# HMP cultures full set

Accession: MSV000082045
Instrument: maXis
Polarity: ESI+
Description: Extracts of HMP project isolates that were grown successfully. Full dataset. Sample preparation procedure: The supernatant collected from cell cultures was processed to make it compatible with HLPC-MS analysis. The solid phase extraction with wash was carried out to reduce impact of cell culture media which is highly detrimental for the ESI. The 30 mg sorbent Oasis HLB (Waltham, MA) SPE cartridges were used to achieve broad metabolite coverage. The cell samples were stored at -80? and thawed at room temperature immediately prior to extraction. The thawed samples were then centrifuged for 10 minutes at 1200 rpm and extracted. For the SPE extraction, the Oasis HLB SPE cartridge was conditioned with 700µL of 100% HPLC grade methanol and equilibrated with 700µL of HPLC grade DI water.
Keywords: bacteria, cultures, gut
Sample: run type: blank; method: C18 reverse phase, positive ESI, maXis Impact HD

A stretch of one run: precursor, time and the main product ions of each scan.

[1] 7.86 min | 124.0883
(112.9573 6)
(116.9717 4)
(124.0873 100)

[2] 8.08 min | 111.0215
(74.9298 5)
(78.9998 54)
(79.9943 6)
(83.9992 7)
(88.0046 100)
(89.0041 27)
(89.0933 6)
(91.0118 9)
(93.0064 8)
(94.0000 7)
(97.0108 44)
(98.0062 21)
(106.0180 12)
(111.0230 8)

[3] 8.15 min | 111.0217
(79.0000 100)
(79.9963 12)
(83.9759 9)
(84.0005 12)
(88.0059 85)
(89.0015 11)
(93.0003 11)
(93.9977 8)
(97.0104 100)
(98.0053 34)
(100.0140 11)
(109.0195 9)

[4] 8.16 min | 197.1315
(98.0625 16)
(99.0651 8)
(110.0705 12)
(119.0716 10)
(122.1135 11)
(125.1060 11)
(155.1230 12)
(168.0888 4)
(169.1344 20)
(197.1308 100)

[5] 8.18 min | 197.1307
(81.0721 3)
(100.0735 5)
(124.1178 8)
(135.0921 7)
(152.1441 7)
(153.0672 7)
(154.0779 4)
(156.0872 4)
(157.0256 4)
(157.1037 6)
(169.1318 13)
(197.1303 100)

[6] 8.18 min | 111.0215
(78.9995 61)
(80.0001 8)
(84.9465 7)
(88.0044 100)
(89.0022 7)
(93.0045 7)
(93.0471 8)
(93.9974 7)
(97.0091 6)
(98.0079 40)
(98.9911 7)
(101.0173 7)
(106.0132 14)
(111.0192 8)

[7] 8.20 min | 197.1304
(84.0806 10)
(99.0632 8)
(120.0814 18)
(124.0655 10)
(124.1068 5)
(137.0892 12)
(154.0757 20)
(158.0749 7)
(169.1372 15)
(179.1122 9)
(197.1305 100)

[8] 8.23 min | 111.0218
(78.9980 40)
(79.9958 9)
(83.9435 10)
(83.9977 21)
(88.0050 65)
(90.0025 3)
(97.0100 100)
(98.0015 10)
(99.0122 8)
(106.0164 32)
(107.0103 5)

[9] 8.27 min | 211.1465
(83.0888 4)
(84.0835 3)
(86.0813 4)
(86.0985 14)
(98.0611 2)
(138.1289 2)
(142.1268 4)
(151.1153 2)
(154.0724 7)
(168.0806 3)
(168.1466 3)
(168.1762 2)
(183.1447 4)
(211.1460 100)

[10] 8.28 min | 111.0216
(79.0011 59)
(83.9977 45)
(87.9435 14)
(88.0044 100)
(93.0033 20)
(93.9990 14)
(97.0090 30)
(98.0006 16)
(98.0539 4)
(101.0100 14)

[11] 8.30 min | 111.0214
(79.0001 90)
(83.9083 16)
(83.9969 34)
(88.0047 100)
(88.1158 8)
(89.0077 13)
(97.0115 73)
(98.0013 37)
(105.9940 11)
(106.0161 8)
(107.0129 33)
(107.0987 8)

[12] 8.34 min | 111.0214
(79.0018 72)
(79.9971 11)
(83.9982 14)
(88.0046 94)
(89.0027 40)
(91.0072 16)
(92.0514 9)
(93.9985 12)
(96.0089 13)
(97.0099 100)
(98.0004 17)
(98.9953 9)
(100.0127 12)
(106.0199 28)

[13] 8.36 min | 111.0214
(78.9992 19)
(79.9991 4)
(83.9982 4)
(88.0057 100)
(89.0043 3)
(91.9893 3)
(92.0466 3)
(97.0095 22)
(98.0061 6)

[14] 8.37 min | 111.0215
(78.9988 77)
(79.9973 33)
(83.9960 22)
(84.9955 33)
(87.0041 12)
(88.0050 100)
(89.0024 21)
(93.0056 24)
(97.0104 46)
(98.0023 22)
(98.0723 12)
(101.0152 13)
(111.0187 13)

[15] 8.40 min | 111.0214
(78.9987 64)
(79.9976 22)
(83.9944 25)
(84.9979 22)
(88.0057 100)
(92.9520 10)
(97.0110 23)
(98.0001 38)
(98.9969 11)
(106.0193 14)

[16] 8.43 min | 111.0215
(79.0001 80)
(79.9986 11)
(83.0625 10)
(83.9993 20)
(84.9944 10)
(88.0047 100)
(88.0452 11)
(89.0043 20)
(97.0108 50)
(97.9961 11)
(100.0147 38)
(106.0151 25)
(107.0131 11)
(109.0186 13)

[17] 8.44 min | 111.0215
(78.9997 62)
(79.9954 16)
(83.9949 13)
(84.9933 16)
(88.0064 83)
(89.0037 12)
(91.0067 17)
(97.0103 100)
(97.9774 19)
(98.0008 16)
(98.1348 8)
(98.9984 14)
(106.0121 25)

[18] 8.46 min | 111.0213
(75.9269 7)
(78.9992 73)
(79.9841 7)
(79.9965 9)
(83.0619 7)
(84.0013 9)
(84.9810 7)
(84.9965 8)
(88.0055 100)
(89.0012 22)
(97.0121 42)
(98.0024 23)
(100.0125 8)
(106.0143 5)

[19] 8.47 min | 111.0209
(78.9985 23)
(79.9973 9)
(84.9980 11)
(88.0041 100)
(89.0043 30)
(91.0128 14)
(91.9895 11)
(93.0040 11)
(97.0115 33)
(98.0067 11)
(106.0195 21)

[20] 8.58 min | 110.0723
(78.9990 8)
(88.0046 54)
(94.0657 10)
(97.0101 52)
(97.9986 22)
(98.0143 10)
(100.0161 27)
(110.0726 100)

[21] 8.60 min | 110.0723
(78.9992 25)
(82.0668 9)
(88.0045 31)
(92.0508 6)
(97.0099 48)
(98.9979 9)
(106.0173 8)
(107.0543 4)
(110.0732 100)

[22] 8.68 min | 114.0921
(74.9288 5)
(83.0619 11)
(114.0927 100)

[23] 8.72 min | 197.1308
(89.0595 8)
(98.0620 6)
(119.0749 8)
(120.0769 5)
(124.1133 14)
(137.0483 7)
(137.0709 9)
(153.0657 4)
(154.0821 8)
(155.0780 8)
(169.1401 14)
(197.1308 100)

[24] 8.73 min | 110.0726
(78.9982 17)
(82.0666 10)
(83.9985 23)
(88.0045 20)
(92.0462 7)
(92.9999 10)
(93.0472 7)
(97.0111 35)
(100.0151 9)
(108.0820 8)
(110.0721 100)

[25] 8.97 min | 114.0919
(85.9910 10)
(95.0887 7)
(114.0925 100)

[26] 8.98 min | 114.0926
(86.0615 12)
(89.9998 15)
(91.0008 9)
(94.9960 11)
(114.0926 100)

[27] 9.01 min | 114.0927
(79.0575 7)
(91.0007 11)
(109.0035 10)
(114.0912 100)

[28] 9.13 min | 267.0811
(126.1281 7)
(133.0684 12)
(153.0519 8)
(161.0841 9)
(174.1292 11)
(185.0885 8)
(186.1174 10)
(203.0754 14)
(224.2380 9)
(226.2538 7)
(241.2034 10)
(251.2032 8)
(257.0923 10)
(267.0815 100)

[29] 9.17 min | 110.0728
(84.0019 16)
(88.0033 26)
(97.0101 33)
(106.0143 7)
(110.0725 100)

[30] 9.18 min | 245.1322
(92.0513 10)
(120.0804 35)
(124.0863 24)
(125.0710 20)
(155.0786 15)
(162.0707 11)
(169.1062 10)
(181.1022 100)
(197.1337 11)
(200.1251 12)
(201.1255 14)
(201.9745 11)
(238.8854 15)
(245.1306 56)

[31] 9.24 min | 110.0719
(78.9978 11)
(82.9952 7)
(83.0571 12)
(83.9946 8)
(88.0032 14)
(91.0034 7)
(92.9846 4)
(93.1025 4)
(97.0125 6)
(98.0017 14)
(106.0159 9)
(110.0727 100)

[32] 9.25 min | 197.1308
(98.0615 7)
(112.0772 5)
(112.1135 8)
(119.0311 6)
(123.1171 4)
(137.0678 5)
(153.1346 6)
(154.0745 16)
(169.1371 8)
(180.1067 7)
(197.1322 100)

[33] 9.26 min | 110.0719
(83.9986 9)
(88.0056 16)
(89.0054 7)
(91.1145 7)
(97.0158 15)
(98.0007 6)
(106.0139 4)
(110.0730 100)

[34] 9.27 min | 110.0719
(79.0002 18)
(88.0054 15)
(89.0087 9)
(93.0015 6)
(97.0093 11)
(98.0017 14)
(110.0736 100)

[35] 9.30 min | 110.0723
(79.0000 15)
(83.0588 10)
(83.0751 9)
(88.0040 21)
(110.0716 100)

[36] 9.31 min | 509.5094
(225.2330 8)
(226.2247 10)
(243.2494 14)
(253.2637 22)
(254.2514 100)
(255.2544 24)
(271.2805 52)
(281.3000 23)
(282.2826 82)
(283.2856 23)
(299.3086 44)
(310.3167 13)
(327.3414 12)
(509.5081 41)

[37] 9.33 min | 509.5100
(226.2201 59)
(243.2452 20)
(254.2518 87)
(255.2560 20)
(271.2794 64)
(272.2851 18)
(281.3011 44)
(282.2832 100)
(283.2861 24)
(299.3061 35)
(300.3135 20)
(310.3141 79)
(327.3466 16)
(509.5114 90)

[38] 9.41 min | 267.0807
(111.0840 11)
(121.0817 11)
(123.0817 15)
(132.0923 12)
(162.0527 11)
(180.1153 12)
(203.0816 22)
(204.0891 30)
(208.2062 11)
(219.9064 13)
(221.0953 11)
(226.2152 12)
(265.1585 29)
(267.0799 100)

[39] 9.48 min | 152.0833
(98.0975 59)
(110.0736 73)
(110.1041 36)
(111.0606 41)
(118.9668 66)
(123.0984 75)
(124.0878 100)
(125.0923 30)
(132.9481 41)

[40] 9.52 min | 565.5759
(85.1034 2)
(281.3006 19)
(282.2314 2)
(282.2824 100)
(283.2860 13)
(299.3092 26)
(300.3148 4)
(309.3296 20)
(310.3124 67)
(311.3150 18)
(327.3413 26)
(565.5740 40)

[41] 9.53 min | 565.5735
(281.2981 28)
(282.2827 100)
(283.2846 14)
(284.2881 3)
(299.3113 57)
(300.3127 12)
(309.3316 34)
(310.3153 91)
(311.3183 18)
(327.3402 55)
(328.3449 15)
(547.5643 4)
(565.5724 82)

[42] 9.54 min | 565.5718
(281.2995 29)
(282.2818 100)
(283.2853 21)
(284.2871 2)
(299.3103 54)
(300.3127 8)
(309.3312 35)
(310.3147 88)
(311.3162 19)
(327.3418 55)
(328.3439 10)
(548.5732 2)
(565.5735 94)

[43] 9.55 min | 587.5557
(80.9517 1)
(97.1055 1)
(136.0857 1)
(155.0878 1)
(197.0828 1)
(219.1301 1)
(253.0748 1)
(263.2845 1)
(316.9028 1)
(418.1190 1)
(527.3157 1)
(583.5796 1)
(584.5349 1)
(587.5556 100)

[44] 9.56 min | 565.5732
(281.2977 32)
(282.2831 97)
(283.2868 15)
(299.3098 60)
(300.3136 13)
(309.3299 28)
(310.3144 89)
(311.3167 22)
(312.3183 2)
(327.3412 53)
(328.3443 12)
(547.5576 4)
(565.5729 100)

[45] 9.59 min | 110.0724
(83.9972 6)
(88.0062 17)
(91.0091 9)
(93.0442 7)
(97.0112 51)
(97.9970 11)
(98.9989 11)
(106.0156 9)
(107.0133 10)
(110.0710 100)

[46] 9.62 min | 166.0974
(83.0594 31)
(84.0438 12)
(84.0600 10)
(109.0786 13)
(120.0832 56)
(122.0830 27)
(124.0853 69)
(124.1160 9)
(125.0422 10)
(125.0816 14)
(132.0728 10)
(137.1061 10)
(148.0833 31)
(166.0991 100)

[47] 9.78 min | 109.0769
(88.0113 5)
(96.0080 7)
(109.0784 100)

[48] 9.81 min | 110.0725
(78.9980 8)
(88.0055 15)
(93.0010 5)
(94.0044 7)
(97.0101 7)
(98.0079 6)
(106.0108 6)
(110.0731 100)

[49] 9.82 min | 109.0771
(88.0059 13)
(98.0004 6)
(109.0761 100)

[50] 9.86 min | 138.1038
(96.0570 8)
(96.0807 21)
(110.0608 6)
(122.0870 8)
(138.1047 100)

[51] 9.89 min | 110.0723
(78.9986 6)
(83.0591 8)
(83.9978 4)
(88.0060 12)
(91.0055 6)
(92.0499 5)
(93.0460 4)
(97.0116 8)
(110.0720 100)

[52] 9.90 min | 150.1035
(82.0655 8)
(108.0799 8)
(108.8989 9)
(109.0749 18)
(112.0615 7)
(124.0736 5)
(150.1054 100)

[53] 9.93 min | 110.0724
(99.5142 5)
(108.3092 2)
(110.0724 100)

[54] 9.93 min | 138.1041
(79.0212 10)
(83.0609 9)
(95.0604 6)
(97.0775 18)
(110.0609 10)
(120.0844 10)
(122.0603 6)
(138.1035 100)

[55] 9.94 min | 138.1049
(96.0556 3)
(96.0815 5)
(97.0781 7)
(98.0684 7)
(105.0402 3)
(110.0955 3)
(112.0984 7)
(120.0416 6)
(121.1034 5)
(138.1043 100)

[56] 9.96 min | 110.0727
(88.0054 10)
(110.0728 100)

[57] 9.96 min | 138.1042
(81.0591 5)
(82.0613 7)
(96.0574 8)
(97.0664 7)
(120.0794 4)
(121.0745 6)
(122.0787 13)
(138.1032 100)

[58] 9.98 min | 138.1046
(77.0419 7)
(80.0498 3)
(80.0645 3)
(83.0604 5)
(94.0643 5)
(95.0553 4)
(97.0768 9)
(98.0600 3)
(110.0704 3)
(121.0785 8)
(138.1051 100)

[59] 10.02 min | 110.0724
(78.9999 99)
(82.9984 6)
(83.9984 27)
(87.0054 40)
(88.0055 100)
(90.9908 6)
(96.0065 13)
(97.0109 38)
(97.9197 7)
(97.9992 44)
(99.9489 7)
(100.0134 15)
(106.0149 7)
(110.0712 69)
